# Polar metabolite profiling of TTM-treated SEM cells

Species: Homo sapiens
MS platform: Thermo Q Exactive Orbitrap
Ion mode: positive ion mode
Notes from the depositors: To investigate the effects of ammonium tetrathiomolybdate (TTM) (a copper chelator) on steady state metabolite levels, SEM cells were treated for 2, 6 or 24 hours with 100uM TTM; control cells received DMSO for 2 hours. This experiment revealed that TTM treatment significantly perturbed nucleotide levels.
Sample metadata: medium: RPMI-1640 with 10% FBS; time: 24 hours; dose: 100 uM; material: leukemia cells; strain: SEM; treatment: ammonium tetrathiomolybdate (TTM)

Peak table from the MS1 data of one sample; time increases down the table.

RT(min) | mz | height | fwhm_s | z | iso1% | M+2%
7.36 | 258.989 | 3.7e5 | 15 | - | - | -
7.36 | 163.006 | 3.7e5 | 16 | - | - | -
7.36 | 229.155 | 3.3e5 | 17 | - | - | -
7.36 | 227.056 | 2.1e5 | 23 | - | - | -
7.36 | 237.077 | 2.0e5 | 8 | - | - | -
7.36 | 255.017 | 1.9e5 | 10 | - | - | -
7.36 | 391.012 | 1.4e5 | 9 | - | - | -
7.38 | 191.106 | 6.6e5 | 12 | - | - | -
7.38 | 238.073 | 6.4e5 | 16 | - | - | -
7.38 | 127.076 | 5.1e5 | 15 | - | - | -
7.38 | 243.029 | 4.1e5 | 20 | - | - | -
7.38 | 276.999 | 3.3e5 | 15 | - | - | -
7.38 | 305.088 | 3.2e5 | 31 | - | - | -
7.38 | 147.045 | 2.9e5 | 18 | - | - | -
7.38 | 119.050 | 2.9e5 | 17 | - | - | -
7.38 | 233.066 | 2.5e5 | 36 | - | - | -
7.38 | 354.977 | 2.0e5 | 14 | - | - | -
7.38 | 299.125 | 1.6e5 | 16 | - | - | -
7.39 | 130.068 | 8.4e5 | 14 | - | - | -
7.39 | 156.075 | 4.3e5 | 16 | - | - | -
7.39 | 344.135 | 4.0e5 | 17 | - | - | -
7.39 | 123.100 | 2.3e5 | 58 | - | - | -
7.39 | 118.066 | 2.1e5 | 46 | - | - | -
7.39 | 251.067 | 2.0e5 | 16 | - | - | -
7.39 | 137.071 | 1.9e5 | 42 | - | - | -
7.39 | 144.097 | 1.8e5 | 12 | - | - | -
7.39 | 575.132 | 1.8e5 | 16 | - | - | -
7.39 | 122.061 | 1.6e5 | 30 | - | - | -
7.39 | 140.071 | 1.5e5 | 29 | - | - | -
7.39 | 215.075 | 1.5e5 | 17 | - | - | -
7.39 | 317.099 | 1.3e5 | 9 | - | - | -
7.41 | 279.100 | 5.6e5 | 21 | - | - | -
7.41 | 415.136 | 3.7e5 | 55 | - | - | -
7.41 | 128.071 | 3.6e5 | 18 | - | - | -
7.41 | 372.127 | 3.2e5 | 15 | - | - | -
7.41 | 336.157 | 2.7e5 | 23 | - | - | -
7.41 | 173.082 | 2.4e5 | 18 | - | - | -
7.41 | 159.150 | 2.4e5 | 67 | - | - | -
7.41 | 402.104 | 2.3e5 | 37 | - | - | -
7.41 | 209.012 | 2.0e5 | 10 | - | - | -
7.41 | 329.135 | 2.0e5 | 24 | - | - | -
7.41 | 274.112 | 1.7e5 | 8 | - | - | -
7.41 | 171.186 | 1.5e5 | 42 | - | - | -
7.43 | 136.113 | 4.5e5 | 270 | - | - | -
7.43 | 197.093 | 3.9e5 | 17 | - | - | -
7.43 | 347.098 | 2.7e5 | 16 | - | - | -
7.43 | 157.134 | 2.6e5 | 103 | - | - | -
7.43 | 275.136 | 2.2e5 | 20 | - | - | -
7.43 | 275.077 | 1.9e5 | 18 | - | - | -
7.43 | 151.051 | 1.8e5 | 14 | - | - | -
7.43 | 317.135 | 1.7e5 | 33 | - | - | -
7.43 | 101.071 | 1.7e5 | 9 | - | - | -
7.43 | 240.051 | 1.6e5 | 38 | - | - | -
7.43 | 340.104 | 1.4e5 | 18 | - | - | -
7.43 | 96.045 | 1.4e5 | 15 | - | - | -
7.45 | 217.072 | 2.0e5 | 20 | - | - | -
7.45 | 294.055 | 1.6e5 | 44 | - | - | -
7.45 | 72.045 | 1.5e5 | 17 | - | - | -
7.47 | 209.093 | 3.4e5 | 16 | - | - | -
7.47 | 247.167 | 1.3e5 | 13 | - | - | -
7.49 | 276.072 | 7.0e5 | 23 | - | - | -
7.49 | 339.141 | 6.7e5 | 20 | - | - | -
7.49 | 190.085 | 3.9e5 | 14 | - | - | -
7.49 | 124.064 | 3.3e5 | 14 | - | - | -
7.49 | 352.136 | 3.0e5 | 14 | - | - | -
7.49 | 145.170 | 1.9e5 | 13 | - | - | -
7.49 | 389.120 | 1.8e5 | 22 | - | - | -
7.49 | 284.198 | 1.7e5 | 28 | - | - | -
7.49 | 533.985 | 1.5e5 | 13 | - | - | -
7.49 | 303.100 | 1.4e5 | 7 | - | - | -
7.49 | 200.076 | 1.3e5 | 6 | - | - | -
7.49 | 367.136 | 1.3e5 | 13 | - | - | -
7.51 | 194.067 | 5.2e5 | 18 | - | - | -
7.51 | 194.085 | 3.7e5 | 82 | - | - | -
7.51 | 308.157 | 2.7e5 | 28 | - | - | -
7.51 | 413.141 | 2.6e5 | 13 | - | - | -
7.51 | 194.057 | 2.4e5 | 36 | - | - | -
7.51 | 147.029 | 1.9e5 | 27 | - | - | -
7.51 | 200.067 | 1.7e5 | 8 | - | - | -
7.51 | 335.146 | 1.5e5 | 10 | - | - | -
7.51 | 151.080 | 1.5e5 | 12 | - | - | -
7.51 | 338.146 | 1.4e5 | 7 | - | - | -
7.53 | 409.146 | 3.2e5 | 22 | - | - | -
7.53 | 189.095 | 2.8e5 | 13 | - | - | -
7.53 | 165.066 | 2.2e5 | 37 | - | - | -
7.53 | 148.097 | 1.7e5 | 15 | - | - | -
7.53 | 197.057 | 1.6e5 | 55 | - | - | -
7.55 | 269.077 | 4.1e5 | 73 | - | - | -
7.55 | 325.104 | 1.7e5 | 18 | - | - | -
7.57 | 148.061 | 7.8e5 | 24 | - | - | -
7.57 | 191.103 | 6.7e5 | 25 | - | - | -
7.57 | 177.088 | 4.0e5 | 25 | - | - | -
7.57 | 158.082 | 3.2e5 | 61 | - | - | -
7.57 | 245.085 | 2.1e5 | 14 | - | - | -
7.57 | 216.049 | 2.0e5 | 23 | - | - | -
7.57 | 270.061 | 1.9e5 | 50 | - | - | -
7.59 | 174.040 | 6.7e5 | 32 | - | - | -
7.59 | 160.134 | 2.5e5 | 15 | - | - | -
7.59 | 224.103 | 2.0e5 | 16 | - | - | -
7.59 | 331.065 | 1.8e5 | 12 | - | - | -
7.59 | 210.101 | 1.4e5 | 13 | - | - | -
7.64 | 236.015 | 6.1e5 | 28 | - | - | -
7.64 | 264.072 | 2.6e5 | 25 | - | - | -
7.64 | 250.052 | 1.7e5 | 21 | - | - | -
7.64 | 157.033 | 1.7e5 | 21 | - | - | -
7.64 | 211.109 | 1.5e5 | 10 | - | - | -
7.64 | 100.076 | 1.4e5 | 90 | - | - | -
7.66 | 176.129 | 6.4e5 | 15 | - | - | -
7.66 | 208.046 | 4.0e5 | 38 | - | - | -
7.66 | 240.087 | 3.8e5 | 106 | - | - | -
7.66 | 345.081 | 2.9e5 | 28 | - | - | -
7.66 | 296.098 | 2.6e5 | 21 | - | - | -
7.68 | 318.081 | 5.3e5 | 21 | - | - | -
7.68 | 287.077 | 4.7e5 | 18 | - | - | -
7.68 | 89.035 | 4.6e5 | 12 | - | - | -
7.68 | 144.102 | 3.5e5 | 15 | - | - | -
7.68 | 271.152 | 2.7e5 | 39 | - | - | -
7.68 | 373.076 | 2.3e5 | 32 | - | - | -
7.68 | 324.110 | 2.3e5 | 12 | - | - | -
7.68 | 116.075 | 2.1e5 | 12 | - | - | -
7.68 | 396.151 | 2.1e5 | 33 | - | - | -
7.68 | 317.049 | 1.9e5 | 9 | - | - | -
7.68 | 438.126 | 1.8e5 | 46 | - | - | -
7.68 | 147.092 | 1.8e5 | 13 | - | - | -
7.68 | 375.092 | 1.7e5 | 7 | - | - | -
7.68 | 281.077 | 1.5e5 | 30 | - | - | -
7.68 | 449.339 | 1.4e5 | 15 | - | - | -
7.68 | 259.141 | 1.4e5 | 13 | - | - | -
7.68 | 195.077 | 1.3e5 | 13 | - | - | -
7.70 | 230.028 | 7.9e5 | 32 | - | - | -
7.70 | 403.086 | 3.8e5 | 15 | - | - | -
7.70 | 117.114 | 2.6e5 | 27 | - | - | -
7.70 | 296.075 | 2.1e5 | 28 | - | - | -
7.70 | 378.141 | 2.0e5 | 37 | - | - | -
7.70 | 342.083 | 1.9e5 | 50 | - | - | -
7.70 | 338.087 | 1.8e5 | 15 | - | - | -
7.70 | 265.082 | 1.7e5 | 9 | - | - | -
7.70 | 350.146 | 1.6e5 | 9 | - | - | -
7.70 | 157.050 | 1.5e5 | 9 | - | - | -
7.70 | 332.110 | 1.4e5 | 13 | - | - | -
7.70 | 277.112 | 1.3e5 | 20 | - | - | -
7.70 | 224.056 | 1.3e5 | 10 | - | - | -
7.72 | 122.060 | 1.6e5 | 16 | - | - | -
7.72 | 128.035 | 1.5e5 | 13 | - | - | -
7.76 | 230.187 | 2.8e5 | 25 | - | - | -
7.76 | 164.067 | 2.1e5 | 27 | - | - | -
7.76 | 301.151 | 1.8e5 | 8 | - | - | -
7.76 | 295.093 | 1.5e5 | 13 | - | - | -
7.78 | 112.040 | 8.6e5 | 61 | - | - | -
7.78 | 426.989 | 5.2e5 | 14 | - | - | -
7.78 | 302.099 | 2.9e5 | 33 | - | - | -
7.78 | 398.131 | 1.7e5 | 43 | - | - | -
7.80 | 246.059 | 7.2e5 | 12 | - | - | -
7.80 | 521.114 | 3.2e5 | 14 | - | - | -
7.80 | 195.038 | 2.6e5 | 17 | - | - | -
7.80 | 123.041 | 2.4e5 | 77 | - | - | -
7.80 | 266.067 | 2.4e5 | 14 | - | - | -
7.80 | 345.094 | 2.2e5 | 20 | - | - | -
7.80 | 161.056 | 2.0e5 | 9 | - | - | -
7.82 | 218.114 | 3.8e5 | 15 | - | - | -
7.82 | 386.996 | 2.6e5 | 17 | - | - | -
7.82 | 463.061 | 1.9e5 | 8 | - | - | -
7.82 | 114.111 | 1.8e5 | 92 | - | - | -
7.82 | 206.067 | 1.6e5 | 30 | - | - | -
7.82 | 244.095 | 1.4e5 | 14 | - | - | -
7.84 | 255.098 | 8.4e5 | 40 | - | - | -
7.84 | 354.140 | 2.2e5 | 39 | - | - | -
7.84 | 296.078 | 2.0e5 | 13 | - | - | -
7.86 | 178.123 | 1.7e5 | 10 | - | - | -
7.86 | 445.147 | 1.4e5 | 10 | - | - | -
7.88 | 317.079 | 3.6e5 | 9 | - | - | -
7.88 | 87.092 | 1.9e5 | 9 | - | - | -
7.89 | 473.266 | 2.4e5 | 140 | - | - | -
7.91 | 413.112 | 5.3e5 | 7 | - | - | -
7.91 | 296.132 | 2.4e5 | 76 | - | - | -
7.91 | 399.251 | 1.8e5 | 7 | - | - | -
7.91 | 89.108 | 1.5e5 | 8 | - | - | -
7.93 | 354.084 | 4.0e5 | 10 | - | - | -
7.93 | 156.139 | 2.1e5 | 96 | - | - | -
7.93 | 464.141 | 1.9e5 | 8 | - | - | -
7.95 | 154.044 | 8.5e5 | 22 | - | - | -
7.95 | 375.085 | 5.5e5 | 10 | - | - | -
7.95 | 369.072 | 2.6e5 | 5 | - | - | -
7.95 | 810.135 | 1.9e5 | 9 | - | - | -
7.95 | 115.087 | 1.9e5 | 6 | - | - | -
7.97 | 171.064 | 4.6e5 | 20 | - | - | -
7.97 | 203.051 | 4.3e5 | 6 | - | - | -
7.97 | 331.045 | 2.8e5 | 7 | - | - | -
7.97 | 297.109 | 2.7e5 | 63 | - | - | -
7.97 | 98.097 | 2.6e5 | 92 | - | - | -
7.97 | 116.107 | 2.3e5 | 45 | - | - | -
7.97 | 266.124 | 1.7e5 | 9 | - | - | -
7.99 | 377.100 | 5.2e5 | 9 | - | - | -
7.99 | 174.064 | 3.7e5 | 18 | - | - | -
7.99 | 227.067 | 2.5e5 | 69 | - | - | -
7.99 | 295.122 | 2.4e5 | 13 | - | - | -
8.01 | 250.072 | 2.4e5 | 10 | - | - | -
8.01 | 347.005 | 2.3e5 | 7 | - | - | -
8.01 | 416.003 | 1.8e5 | 17 | - | - | -
8.03 | 326.089 | 8.4e5 | 33 | - | - | -
